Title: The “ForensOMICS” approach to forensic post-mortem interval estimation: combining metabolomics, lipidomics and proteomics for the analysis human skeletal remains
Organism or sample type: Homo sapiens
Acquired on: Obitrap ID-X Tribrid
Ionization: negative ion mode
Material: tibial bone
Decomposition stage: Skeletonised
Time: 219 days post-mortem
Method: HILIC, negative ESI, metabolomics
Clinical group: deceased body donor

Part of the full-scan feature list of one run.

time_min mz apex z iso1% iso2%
8.94 614.526 1.3e5 1 35 31
8.94 785.627 1.1e5 1 46 -
8.94 641.545 5.4e4 - - -
8.94 658.552 4.3e4 - - -
8.95 475.450 3.1e4 - - -
8.96 686.591 1.6e5 1 39 12
8.96 676.562 8.9e4 1 43 44
8.96 715.582 7.0e4 1 41 -
8.96 644.536 6.8e4 - - -
8.96 668.581 6.4e4 1 49 -
8.96 766.577 1.3e5 1 33 -
8.96 695.595 9.8e4 1 57 -
8.96 654.565 9.7e4 - - -
8.96 847.642 7.4e4 1 69 -
8.96 652.582 4.1e4 - - -
8.96 739.535 4.1e4 - - -
8.96 979.672 3.2e4 1 68 -
8.96 1123.601 2.8e4 - - -
8.97 1069.724 7.0e4 1 59 -
8.97 1061.632 6.9e4 1 51 -
8.97 797.644 4.1e4 1 76 -
8.97 983.616 3.8e4 - - -
8.97 1197.608 3.2e4 - - -
8.97 863.767 2.9e4 1 60 -
8.98 629.545 5.1e4 1 52 -
8.98 666.560 5.0e4 1 62 -
8.98 771.611 4.4e4 - - -
8.98 844.628 4.0e4 1 55 -
8.98 987.628 3.7e4 - - -
8.99 626.526 1.6e5 1 43 29
8.99 653.545 6.4e4 - - -
8.99 915.630 5.9e4 - - -
8.99 849.642 4.1e4 - - -
8.99 1129.621 3.7e4 - - -
8.99 759.610 3.0e4 - - -
8.99 843.616 2.8e4 - - -
9.00 602.526 1.4e5 1 41 31
9.00 761.569 6.9e4 1 57 -
9.00 938.649 6.0e4 1 42 -
9.00 860.634 6.0e4 1 52 -
9.00 676.586 5.6e4 1 53 -
9.01 1033.728 1.2e5 1 68 25
9.01 765.621 7.3e4 1 53 -
9.01 721.575 7.3e4 - - -
9.01 655.566 4.4e4 - - -
9.01 680.542 3.3e4 - - -
9.01 1101.715 3.0e4 - - -
9.01 723.552 2.7e4 - - -
9.02 743.580 8.9e4 1 54 -
9.02 967.630 8.3e4 1 63 -
9.02 1035.618 4.0e4 1 65 -
9.02 499.413 3.3e4 - - -
9.02 1139.745 3.1e4 1 76 -
9.03 578.557 1.1e5 1 32 -
9.03 997.672 6.5e4 - - -
9.03 888.674 5.2e4 1 66 -
9.03 430.926 4.2e4 - - -
9.03 889.613 4.0e4 - - -
9.03 961.612 2.7e4 - - -
9.04 821.627 5.1e4 - - -
9.04 1166.767 4.4e4 1 58 -
9.04 834.617 4.1e4 - - -
9.04 712.606 2.9e4 - - -
9.05 844.646 1.5e5 1 59 17
9.05 645.540 4.7e4 - - -
9.05 432.863 3.3e4 - - -
9.06 670.552 4.2e4 - - -
9.07 1165.761 5.7e4 - - -
9.07 841.472 4.3e4 - - -
9.07 377.299 3.4e4 - - -
9.07 844.593 3.2e4 - - -
9.07 566.901 3.0e4 - - -
9.08 742.617 1.3e5 1 44 17
9.08 746.519 1.1e5 1 51 -
9.08 747.606 7.6e4 1 46 -
9.08 619.525 6.2e4 1 41 -
9.08 734.586 5.3e4 - - -
9.08 749.585 5.1e4 1 58 -
9.08 680.580 5.0e4 1 52 -
9.08 729.623 3.9e4 - - -
9.08 786.840 3.3e4 - - -
9.08 873.644 3.0e4 - - -
9.09 867.589 3.7e4 - - -
9.09 769.626 3.5e4 - - -
9.09 710.362 2.8e4 - - -
9.10 732.588 7.6e4 - - -
9.11 897.739 5.1e4 1 57 -
9.12 671.545 1.2e5 1 47 -
9.12 661.515 3.0e4 - - -
9.13 523.507 8.4e4 1 40 -
9.13 529.460 5.2e4 - - -
9.13 709.361 5.0e4 - - -
9.13 951.745 3.1e4 - - -
9.14 774.484 1.3e5 - - -
9.14 722.628 6.3e4 1 54 -
9.14 1032.743 4.7e4 1 60 -
9.15 636.823 3.4e4 - - -
9.15 603.570 1.2e5 1 37 -
9.15 726.634 4.2e4 - - -
9.15 838.615 3.6e4 - - -
9.16 810.715 2.8e4 - - -
9.17 922.656 1.2e5 1 47 17
9.17 1102.746 4.4e4 1 74 -
9.17 658.553 3.3e4 1 59 -
9.17 616.541 3.0e4 - - -
9.18 668.581 4.4e4 1 67 -
9.18 859.576 3.0e4 - - -
9.19 990.644 3.2e4 - - -
9.19 765.454 3.1e4 - - -
9.20 626.570 5.0e4 1 40 -
9.20 923.754 4.5e4 1 71 -
9.21 686.583 1.3e5 1 63 36
9.21 640.622 5.6e4 - - -
9.21 964.628 3.2e4 - - -
9.21 729.529 2.9e4 - - -
9.22 764.453 6.7e4 - - -
9.22 751.407 6.7e4 - - -
9.22 840.469 6.1e4 - - -
9.22 927.673 4.8e4 - - -
9.22 977.758 4.5e4 - - -
9.22 789.473 4.4e4 - - -
9.22 809.621 3.8e4 - - -
9.22 674.393 3.8e4 - - -
9.22 406.305 3.5e4 - - -
9.22 991.641 3.5e4 - - -
9.22 682.597 3.2e4 - - -
9.22 731.543 3.0e4 - - -
9.23 759.521 1.1e5 - - -
9.23 818.625 1.0e5 1 45 38
9.23 762.454 9.5e4 - - -
9.23 896.641 6.2e4 1 62 -
9.23 670.596 3.7e4 - - -
9.23 785.625 3.5e4 - - -
9.23 786.629 3.3e4 - - -
9.23 706.594 3.2e4 - - -
9.23 812.679 3.1e4 - - -
9.23 974.663 2.8e4 - - -
9.24 727.625 9.3e4 - - -
9.24 778.563 7.6e4 - - -
9.24 629.585 4.6e4 1 56 -
9.24 1004.720 4.2e4 1 77 -
9.24 672.567 3.5e4 - - -
9.24 646.552 3.4e4 - - -
9.24 673.571 2.8e4 - - -
9.25 732.574 6.5e4 - - -
9.26 997.671 1.1e5 1 65 28
9.26 833.669 5.8e4 - - -
9.26 978.761 3.3e4 - - -
9.26 901.700 3.2e4 1 73 -
9.26 753.636 2.9e4 - - -
9.27 793.594 8.1e4 1 71 -
9.27 758.563 4.3e4 - - -
9.28 565.554 4.6e4 1 43 -
9.28 904.568 4.5e4 1 48 -
9.28 861.579 4.2e4 - - -
9.29 752.547 1.0e5 - - -
9.29 706.557 9.9e4 1 39 -
9.29 836.579 9.7e4 1 40 -
9.29 734.527 4.7e4 1 62 -
9.29 858.572 4.1e4 - - -
9.29 780.596 3.5e4 - - -
9.29 741.627 3.1e4 - - -
9.30 702.578 1.5e5 1 47 27
9.30 871.686 8.3e4 1 59 -
9.30 736.526 5.2e4 - - -
9.30 677.581 3.3e4 - - -
9.30 910.680 2.8e4 - - -
9.31 758.589 4.4e4 - - -
9.32 707.592 1.6e5 1 38 -
9.32 1180.788 6.1e4 1 50 -
9.32 884.679 6.0e4 1 49 -
9.32 811.493 3.3e4 - - -
9.33 539.469 5.1e4 - - -
9.33 832.449 3.4e4 - - -
9.33 566.488 3.2e4 - - -
9.34 728.628 3.6e4 - - -
9.35 716.593 1.2e5 - - -
9.35 913.659 9.3e4 1 60 -
9.35 670.552 4.3e4 1 51 -
9.35 626.570 3.4e4 - - -
9.35 650.570 3.1e4 - - -
9.36 656.558 1.4e5 1 43 14
9.36 926.650 5.4e4 1 75 -
9.36 848.634 5.3e4 1 65 62
9.36 870.672 3.9e4 - - -
9.37 994.637 2.9e4 - - -
9.38 713.413 6.4e4 - - -
9.38 770.648 5.9e4 1 56 -
9.38 775.485 5.3e4 - - -
9.38 760.619 4.9e4 - - -
9.38 779.561 4.9e4 - - -
9.38 879.552 3.4e4 - - -
9.38 375.255 3.1e4 - - -
9.39 678.468 5.2e4 2 90 -
9.39 794.557 3.3e4 - - -
9.39 950.598 3.0e4 - - -
9.39 890.690 4.4e4 - - -
9.39 697.407 2.8e4 1 53 -
9.40 591.569 6.1e4 1 58 -
9.40 838.640 4.9e4 - - -
